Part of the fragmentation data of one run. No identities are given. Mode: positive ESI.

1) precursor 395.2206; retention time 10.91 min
m/z | I
--- | ---
331.1777 | 100
189.0056 | 99
349.1877 | 92
174.9901 | 82
116.9735 | 66
173.0106 | 65
177.0080 | 63
330.8199 | 43
334.8119 | 40
203.0211 | 39
367.1985 | 35
131.0018 | 33
145.0175 | 32
116.9859 | 32
187.0287 | 31
332.8165 | 31
158.9972 | 31
191.0237 | 31
333.1750 | 28
350.1914 | 28
191.0034 | 27
333.8149 | 26
332.1797 | 26
157.0157 | 25
199.0292 | 23
185.0132 | 23
351.1908 | 22
176.9880 | 22

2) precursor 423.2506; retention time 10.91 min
m/z | I
--- | ---
359.2084 | 100
189.0056 | 91
174.9901 | 81
377.2182 | 65
173.0107 | 56
177.0078 | 45
116.9722 | 45
203.0213 | 36
360.2109 | 34
361.2046 | 29
158.9970 | 28
341.1974 | 25
116.9847 | 25
187.0264 | 24
379.2142 | 23
185.0133 | 22
395.2369 | 21
191.0237 | 21
131.0018 | 19
143.0018 | 18
191.0043 | 17
181.0547 | 17
167.0386 | 16
176.9882 | 16
145.0176 | 16
195.0703 | 16
378.2271 | 15
199.0291 | 14

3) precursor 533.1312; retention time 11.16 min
m/z | I
--- | ---
377.0886 | 100
533.1317 | 85
271.0263 | 63
179.0000 | 59
289.0365 | 57
267.0526 | 36
315.0524 | 29
155.0720 | 20
378.0978 | 18
505.1458 | 17
245.0500 | 15
245.0143 | 15
290.0445 | 7
272.0321 | 6
336.8086 | 6
333.0674 | 5
268.0589 | 5
273.0403 | 5
223.0308 | 4
102.0923 | 4
355.0870 | 4
308.8122 | 4
227.0389 | 4
156.9959 | 4
152.1492 | 4
120.9939 | 3
467.7730 | 3
239.7637 | 3

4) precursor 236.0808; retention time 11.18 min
m/z | I
--- | ---
213.9223 | 100
155.0702 | 51
236.0804 | 50
169.9328 | 22
163.0278 | 22
203.9382 | 21
201.9225 | 21
183.9118 | 19
231.9326 | 17
193.0969 | 17
113.9638 | 14
219.9364 | 12
111.0444 | 12
173.0810 | 12
214.0889 | 11
226.8938 | 11
84.9608 | 9
131.9756 | 8
155.9764 | 8
213.8921 | 7
208.8860 | 7
214.9262 | 7
159.0690 | 7
181.0400 | 6
217.1093 | 6
159.9704 | 6
129.0556 | 5
215.9028 | 4

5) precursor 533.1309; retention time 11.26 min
m/z | I
--- | ---
377.0888 | 100
533.1306 | 87
289.0365 | 75
271.0257 | 57
179.0002 | 52
315.0544 | 31
267.0568 | 28
245.0511 | 21
378.0999 | 20
245.0135 | 9
155.0716 | 8
336.8064 | 8
505.1441 | 7
379.0913 | 6
290.0451 | 6
227.0429 | 6
255.7617 | 6
359.0790 | 5
438.8686 | 5
194.8186 | 5
87.0847 | 4

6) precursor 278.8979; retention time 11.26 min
m/z | I
--- | ---
255.8811 | 100
149.0232 | 85
173.0831 | 48
155.0703 | 48
254.8883 | 25
213.9261 | 25
226.8967 | 24
253.8846 | 24
219.0796 | 23
197.8936 | 23
257.8805 | 23
113.9650 | 23
229.9075 | 19
217.1095 | 16
159.9713 | 16
111.0452 | 14
215.9042 | 14
234.8848 | 14
261.1359 | 12
197.8772 | 11
155.9758 | 9
272.8578 | 9
208.8859 | 9
236.8799 | 9
274.8553 | 9
256.8870 | 8
131.9757 | 8
141.9599 | 7

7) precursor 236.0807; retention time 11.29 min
m/z | I
--- | ---
213.9223 | 100
203.9379 | 22
201.9257 | 20
231.9328 | 20
183.9120 | 18
169.9328 | 18
236.0802 | 18
155.0701 | 17
219.9333 | 11
163.0279 | 7
193.0968 | 7
214.9261 | 7
226.8934 | 6
173.0809 | 6
113.9640 | 6
185.9279 | 5
214.0847 | 5
213.8929 | 4
155.9765 | 4
111.0453 | 4
131.9756 | 3
217.1103 | 3
208.8862 | 3
181.0401 | 3
180.8898 | 3
186.9380 | 3
215.9037 | 3
84.9608 | 2

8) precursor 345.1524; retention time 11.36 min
m/z | I
--- | ---
345.1514 | 100
173.0831 | 15
155.0704 | 15
322.8696 | 9
253.8840 | 7
217.1085 | 4
129.0558 | 3
159.9701 | 3
291.8531 | 2
111.0452 | 2
169.8519 | 2
121.0136 | 2
134.8378 | 2
104.0427 | 2
118.0038 | 2

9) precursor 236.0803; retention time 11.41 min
m/z | I
--- | ---
213.9224 | 100
201.9224 | 23
203.9382 | 20
183.9120 | 20
169.9325 | 18
231.9328 | 18
236.0802 | 15
155.0701 | 12
219.9332 | 11
163.0273 | 7
214.9266 | 7
185.9275 | 6
173.0808 | 4
214.0891 | 3
111.0455 | 3
213.8938 | 3
181.0405 | 3
193.0997 | 3
156.0757 | 2
186.9384 | 2
195.9146 | 2
217.1097 | 2
226.8970 | 2
181.0636 | 2
129.0549 | 1
101.0610 | 1
231.9121 | 1
159.0685 | 1

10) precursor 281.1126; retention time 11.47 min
m/z | I
--- | ---
219.0762 | 100
237.0867 | 39
231.8990 | 38
193.0969 | 28
89.0602 | 27
259.8950 | 25
107.0717 | 24
236.8782 | 22
253.8805 | 18
175.0499 | 18
208.8828 | 17
220.0794 | 17
226.8968 | 15
241.8868 | 14
147.0574 | 10
197.8935 | 9
215.9028 | 5
257.8792 | 4
149.0721 | 4
254.8885 | 4
193.0620 | 4
213.8898 | 4
238.0929 | 4
113.9648 | 4
249.9130 | 4
180.8902 | 3
226.8727 | 3
131.9751 | 3

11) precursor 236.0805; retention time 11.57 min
m/z | I
--- | ---
213.9223 | 100
201.9223 | 25
203.9382 | 25
183.9118 | 20
169.9327 | 19
231.9328 | 18
155.0701 | 15
219.9331 | 14
236.0799 | 13
214.9262 | 8
163.0275 | 7
185.9277 | 5
214.0852 | 5
111.0443 | 4
173.0809 | 4
186.9359 | 3
213.8943 | 3
193.0993 | 3
202.9247 | 2
204.9414 | 2
181.0402 | 2
84.9610 | 2
83.0503 | 2
195.9127 | 1
229.0758 | 1

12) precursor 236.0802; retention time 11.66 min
m/z | I
--- | ---
213.9223 | 100
201.9224 | 27
203.9380 | 24
183.9120 | 20
169.9326 | 20
231.9329 | 18
236.0804 | 17
155.0701 | 15
219.9325 | 11
214.9225 | 7
163.0274 | 7
185.9274 | 6
173.0807 | 5
214.0852 | 4
193.0976 | 4
213.8938 | 4
111.0444 | 4
195.9147 | 2
186.9372 | 2
217.1108 | 2
156.0754 | 2
181.0404 | 2
202.9249 | 2
129.0559 | 2
101.0609 | 2
124.0469 | 2
159.0685 | 2
159.0343 | 1

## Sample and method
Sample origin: Homo sapiens
Acquired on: Q Exactive
Study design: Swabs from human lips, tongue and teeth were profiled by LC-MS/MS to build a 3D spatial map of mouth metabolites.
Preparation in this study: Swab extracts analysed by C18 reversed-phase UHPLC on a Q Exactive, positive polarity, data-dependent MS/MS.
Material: mouth swab
Method: C18 RP-UHPLC, Q Exactive, positive mode
Data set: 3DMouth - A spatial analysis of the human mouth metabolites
